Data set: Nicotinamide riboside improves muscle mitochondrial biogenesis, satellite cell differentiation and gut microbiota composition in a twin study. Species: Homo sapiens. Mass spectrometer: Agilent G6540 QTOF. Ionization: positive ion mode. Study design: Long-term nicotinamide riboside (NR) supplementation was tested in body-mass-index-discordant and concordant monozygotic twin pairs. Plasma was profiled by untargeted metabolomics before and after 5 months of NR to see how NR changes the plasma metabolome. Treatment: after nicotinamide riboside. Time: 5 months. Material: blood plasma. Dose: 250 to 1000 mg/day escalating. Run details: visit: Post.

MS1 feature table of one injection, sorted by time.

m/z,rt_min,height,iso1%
342.185,0.98,2.0e3,48
745.620,0.98,1.9e3,43
384.347,0.98,1.6e3,-
753.592,0.98,1.6e3,-
356.243,0.98,1.2e3,-
203.064,0.98,7.4e2,-
199.126,0.98,6.4e2,-
429.344,0.98,4.8e2,-
601.471,0.98,4.6e2,-
823.608,0.98,3.8e2,-
244.191,0.99,1.9e3,14
241.094,0.99,1.8e3,-
743.604,0.99,1.7e3,72
199.108,0.99,6.0e2,-
741.591,0.99,4.4e2,-
181.170,0.99,3.7e2,-
751.572,1.00,1.7e3,55
114.055,1.00,1.2e3,-
767.549,1.00,1.0e3,-
410.289,1.00,9.9e2,-
240.232,1.00,6.4e2,-
213.143,1.00,6.0e2,-
245.096,1.01,1.6e3,-
658.514,1.01,1.0e3,-
347.134,1.01,1.0e3,-
557.445,1.01,6.4e2,-
772.583,1.01,6.2e2,-
223.217,1.01,5.2e2,-
139.123,1.02,1.4e3,-
707.492,1.02,7.6e2,-
285.299,1.02,6.7e2,-
830.436,1.02,5.2e2,-
384.275,1.03,2.2e3,-
308.184,1.03,1.8e3,21
274.203,1.03,1.7e3,-
741.530,1.03,1.7e3,-
1432.151,1.03,1.0e3,85
513.815,1.03,7.8e2,-
573.850,1.03,7.7e2,-
173.165,1.03,7.5e2,-
1430.139,1.03,6.6e2,71
1461.144,1.03,4.3e2,-
699.544,1.04,2.0e3,56
739.515,1.04,1.3e3,35
102.066,1.04,1.1e3,-
385.280,1.04,1.0e3,-
398.375,1.04,9.2e2,-
125.000,1.04,8.3e2,-
372.272,1.04,4.7e2,-
1485.135,1.04,3.8e2,-
1402.115,1.05,1.1e3,82
779.534,1.05,1.1e3,-
792.460,1.05,7.3e2,80
219.989,1.05,5.9e2,-
802.493,1.05,5.2e2,-
132.065,1.05,4.3e2,-
312.159,1.05,4.2e2,-
732.552,1.06,7.0e2,54
300.204,1.06,5.0e2,-
803.666,1.06,3.9e2,-
711.536,1.06,3.7e2,-
418.207,1.07,1.6e3,-
723.541,1.07,1.5e3,46
1378.108,1.07,1.4e3,44
356.192,1.07,9.4e2,-
1376.094,1.07,9.3e2,77
162.127,1.07,6.4e2,-
541.451,1.07,6.2e2,-
394.210,1.07,5.6e2,-
213.197,1.07,5.4e2,-
273.218,1.07,5.1e2,-
251.101,1.07,5.0e2,-
829.678,1.07,4.2e2,-
181.132,1.08,8.0e2,-
541.310,1.08,6.3e2,-
562.425,1.08,5.9e2,-
171.149,1.08,5.0e2,-
408.331,1.08,4.7e2,-
498.399,1.08,4.2e2,-
697.526,1.09,1.2e3,43
370.249,1.09,1.1e3,-
248.168,1.09,1.1e3,-
497.424,1.09,9.1e2,-
713.499,1.09,8.9e2,-
290.285,1.09,5.8e2,-
514.300,1.09,5.7e2,-
414.302,1.10,1.8e3,-
382.259,1.10,8.2e2,-
237.233,1.10,7.1e2,-
711.485,1.10,5.7e2,-
672.525,1.10,5.4e2,-
330.225,1.11,8.6e2,-
199.131,1.11,7.6e2,-
377.188,1.11,7.2e2,-
695.508,1.11,6.7e2,-
157.134,1.11,6.2e2,-
708.497,1.11,4.8e2,-
659.514,1.12,9.0e2,44
316.245,1.12,6.5e2,-
178.159,1.12,4.1e2,-
105.954,1.13,1.3e3,-
472.306,1.13,6.7e2,-
585.473,1.13,5.7e2,-
243.208,1.13,4.8e2,-
123.095,1.13,4.5e2,-
669.492,1.13,4.2e2,-
284.186,1.15,1.8e3,-
646.497,1.15,1.7e3,-
336.314,1.15,1.3e3,-
170.061,1.15,8.2e2,-
391.342,1.15,6.9e2,-
454.374,1.15,6.1e2,-
271.201,1.15,4.9e2,-
208.170,1.15,3.9e2,-
472.373,1.15,3.9e2,-
174.148,1.16,8.5e2,-
626.303,1.16,8.5e2,-
391.284,1.16,6.5e2,-
584.265,1.16,5.2e2,-
147.982,1.16,5.2e2,-
115.086,1.16,4.8e2,-
406.202,1.16,3.8e2,-
633.497,1.17,7.9e2,40
347.315,1.17,4.7e2,-
550.386,1.18,1.7e3,-
122.081,1.18,7.4e2,-
109.076,1.18,5.9e2,-
297.253,1.18,5.9e2,-
64.016,1.18,5.6e2,-
262.251,1.18,5.5e2,-
510.389,1.18,5.2e2,-
372.278,1.18,4.4e2,-
590.322,1.19,8.8e2,-
223.217,1.19,5.4e2,-
168.123,1.19,5.4e2,-
181.135,1.19,5.4e2,-
302.197,1.20,1.4e3,-
346.258,1.20,8.6e2,-
606.450,1.20,7.4e2,-
608.464,1.20,6.7e2,-
385.349,1.20,6.7e2,-
312.155,1.20,6.1e2,-
285.297,1.20,6.0e2,-
676.280,1.20,4.7e2,-
111.055,1.20,4.1e2,-
328.212,1.20,4.0e2,-
606.291,1.20,3.7e2,-
162.075,1.21,1.7e3,-
226.159,1.21,1.6e3,-
689.552,1.21,1.1e3,-
363.311,1.21,7.9e2,-
337.144,1.21,7.0e2,-
206.114,1.21,6.4e2,-
213.197,1.21,5.6e2,-
240.199,1.21,4.9e2,-
562.326,1.22,1.5e3,29
566.319,1.22,1.1e3,46
617.462,1.22,1.0e3,-
582.295,1.22,7.7e2,-
1091.699,1.22,6.3e2,-
428.384,1.22,4.9e2,-
243.206,1.22,4.9e2,-
299.139,1.22,4.9e2,-
289.294,1.22,4.7e2,-
572.460,1.22,4.4e2,-
366.319,1.22,4.0e2,-
1067.700,1.23,2.0e3,-
1069.716,1.23,1.2e3,-
594.484,1.23,8.6e2,-
613.256,1.23,7.7e2,-
316.319,1.23,7.5e2,-
322.286,1.23,7.0e2,-
234.221,1.23,6.6e2,-
363.313,1.23,6.2e2,-
602.349,1.23,5.4e2,-
536.367,1.23,4.9e2,-
364.341,1.24,1.7e3,-
1003.708,1.24,1.7e3,-
227.173,1.24,1.5e3,-
1001.697,1.24,1.4e3,73
504.345,1.24,1.2e3,-
340.350,1.24,6.0e2,-
732.344,1.24,5.8e2,-
153.138,1.24,4.4e2,-
372.344,1.24,4.0e2,-
560.311,1.25,1.8e3,40
502.325,1.25,1.2e3,23
312.159,1.25,5.7e2,-
195.148,1.25,5.0e2,-
621.277,1.25,5.0e2,-
251.156,1.25,4.0e2,-
591.320,1.26,1.0e3,39
578.419,1.26,8.6e2,-
612.246,1.26,6.8e2,-
428.335,1.26,6.3e2,-
309.300,1.26,4.5e2,-
258.171,1.27,2.0e3,-
719.570,1.27,1.4e3,44
502.331,1.27,1.1e3,-
591.452,1.27,9.9e2,-
513.415,1.27,9.2e2,-
409.376,1.27,7.3e2,-
619.259,1.27,7.2e2,-
609.228,1.27,5.8e2,-
157.169,1.27,5.0e2,-
515.412,1.27,4.0e2,-
558.296,1.28,2.1e3,23
514.302,1.28,1.1e3,-
303.232,1.28,8.2e2,-
541.313,1.28,7.7e2,-
1029.689,1.28,7.4e2,-
226.179,1.28,7.2e2,-
285.298,1.28,6.7e2,-
574.384,1.28,6.6e2,-
162.127,1.28,6.4e2,-
195.185,1.28,5.5e2,-
601.268,1.28,5.2e2,-
598.318,1.28,4.8e2,-
602.266,1.28,3.7e2,-
717.556,1.29,1.4e3,57
596.371,1.29,1.3e3,-
466.330,1.29,1.0e3,-
615.486,1.29,6.9e2,-
364.309,1.29,6.9e2,-
372.275,1.29,6.2e2,-
256.174,1.29,4.5e2,-
152.070,1.29,4.4e2,-
410.348,1.29,4.3e2,-
382.376,1.29,4.1e2,-
566.457,1.30,1.2e3,43
585.228,1.30,1.1e3,-
590.453,1.30,8.2e2,-
243.134,1.30,6.5e2,-
344.232,1.30,5.5e2,-
975.676,1.30,5.3e2,-
288.225,1.30,4.5e2,-
1013.658,1.31,2.0e3,59
595.257,1.31,1.4e3,45
586.230,1.31,7.7e2,-
756.552,1.31,6.6e2,-
145.985,1.31,5.8e2,-
131.162,1.31,5.3e2,-
290.285,1.31,4.2e2,-
1253.903,1.31,3.8e2,-
590.322,1.32,2.2e3,-
989.657,1.32,1.8e3,56
194.118,1.32,1.8e3,-
276.196,1.32,1.1e3,-
606.297,1.32,9.5e2,-
574.319,1.32,7.0e2,-
710.207,1.32,3.8e2,-
465.284,1.33,1.8e3,-
1061.655,1.33,1.4e3,45
582.295,1.33,1.3e3,-
167.092,1.33,1.2e3,-
1137.684,1.33,1.0e3,-
590.381,1.33,8.3e2,-
289.252,1.33,7.4e2,-
505.276,1.33,7.3e2,-
516.307,1.33,7.2e2,-
592.332,1.33,5.9e2,-
584.306,1.33,4.9e2,-
316.247,1.33,4.1e2,-
365.348,1.33,3.9e2,-
557.443,1.34,7.9e2,-
452.316,1.34,5.2e2,-
142.096,1.34,4.7e2,-
152.022,1.35,8.1e2,-
231.144,1.35,4.8e2,-
1109.656,1.35,4.7e2,-
454.372,1.35,4.5e2,-
136.048,1.36,1.5e3,-
562.324,1.36,1.3e3,-
1592.059,1.36,1.0e3,102
72.044,1.36,7.5e2,-
623.289,1.36,6.0e2,-
506.360,1.37,1.8e3,29
114.451,1.37,4.4e2,-
289.295,1.37,4.3e2,-
672.291,1.38,1.6e3,-
1567.065,1.38,1.5e3,79
536.402,1.38,1.1e3,-
1589.048,1.38,1.0e3,-
1085.658,1.38,7.8e2,92
1098.628,1.38,6.8e2,-
175.988,1.38,6.6e2,-
396.162,1.39,1.7e3,-
217.015,1.39,1.4e3,-
534.356,1.39,8.5e2,-
776.511,1.39,8.4e2,-
1587.034,1.39,7.4e2,78
228.196,1.40,1.0e3,-
1565.051,1.40,1.0e3,72
219.013,1.40,5.8e2,-
628.493,1.40,5.8e2,-
1096.617,1.40,5.3e2,-
682.328,1.41,2.1e3,33
586.275,1.41,1.7e3,-
330.228,1.41,9.9e2,-
1051.669,1.41,6.9e2,-
271.165,1.41,5.5e2,-
1053.687,1.41,5.2e2,-
1585.015,1.41,3.9e2,-
619.257,1.42,9.6e2,-
582.256,1.42,5.1e2,-
244.190,1.42,4.2e2,-
1027.685,1.43,2.2e3,67
1559.007,1.43,1.5e3,80
578.392,1.43,9.6e2,35
964.645,1.43,8.8e2,-
337.275,1.43,6.8e2,-
1055.632,1.43,6.7e2,-
1068.583,1.43,6.6e2,51
1277.904,1.43,5.6e2,-
1080.602,1.44,1.7e3,70
257.114,1.44,7.3e2,-
782.964,1.44,6.3e2,-
534.797,1.44,5.6e2,-
1030.130,1.45,1.1e3,89
1053.628,1.45,6.9e2,-
671.324,1.45,6.8e2,-
237.234,1.45,6.2e2,-
670.330,1.45,5.2e2,-
1253.901,1.45,5.0e2,93
313.274,1.46,1.8e3,-
1508.987,1.46,1.6e3,101
104.107,1.46,1.5e3,-
599.437,1.46,9.4e2,-
1532.989,1.46,8.0e2,110
523.298,1.46,5.7e2,-
499.044,1.46,5.0e2,-
283.240,1.46,4.4e2,-
1279.916,1.46,4.2e2,-
862.622,1.46,4.1e2,-
1539.923,1.46,3.9e2,-
1018.132,1.47,1.9e3,88
1044.586,1.47,1.6e3,48
1484.995,1.47,7.9e2,-
200.139,1.47,7.4e2,-
255.146,1.47,6.9e2,-
540.308,1.47,5.4e2,-
595.257,1.48,2.0e3,37
1011.640,1.48,1.3e3,74
770.465,1.48,7.7e2,141
186.124,1.48,6.6e2,-
542.429,1.48,5.6e2,-
999.652,1.48,5.2e2,-
1035.642,1.48,5.0e2,-
318.229,1.48,4.8e2,-
513.419,1.49,8.3e2,-
150.127,1.49,4.7e2,-
1082.565,1.49,4.6e2,-
593.258,1.49,3.8e2,-
975.649,1.50,1.6e3,60
1001.664,1.50,1.3e3,-
585.228,1.50,1.2e3,-
243.136,1.50,9.8e2,-
532.281,1.50,9.3e2,-
574.318,1.50,7.9e2,-
476.316,1.50,7.6e2,-
257.222,1.50,6.9e2,-
780.555,1.50,6.4e2,-
787.606,1.50,5.5e2,-
213.141,1.50,4.1e2,-
356.313,1.50,4.0e2,-
640.316,1.51,1.4e3,43
808.585,1.51,6.7e2,-
214.180,1.51,5.7e2,-
834.605,1.51,5.5e2,-
220.134,1.51,5.2e2,-
251.186,1.51,5.1e2,-
346.130,1.51,4.0e2,-
504.308,1.52,1.6e3,38
480.310,1.52,1.6e3,-
565.566,1.52,7.6e2,-
485.370,1.52,6.1e2,-
127.087,1.52,5.5e2,-
834.592,1.52,4.6e2,-
391.286,1.52,4.5e2,-
454.371,1.52,4.4e2,-
185.164,1.52,3.7e2,-
199.128,1.53,8.3e2,-
711.099,1.53,7.3e2,-
175.002,1.53,5.1e2,-
300.199,1.53,4.3e2,-
584.265,1.53,4.1e2,-
286.104,1.54,1.9e3,-
181.084,1.54,1.9e3,-
266.139,1.54,1.8e3,-
273.085,1.54,1.7e3,-
154.062,1.54,1.6e3,-
251.156,1.54,4.4e2,-
89.060,1.54,4.1e2,-
119.089,1.54,3.8e2,-
746.563,1.54,3.7e2,-
480.344,1.55,9.5e2,-
72.081,1.55,8.8e2,-
237.233,1.55,5.8e2,-
285.299,1.55,5.2e2,-
211.169,1.55,4.7e2,-
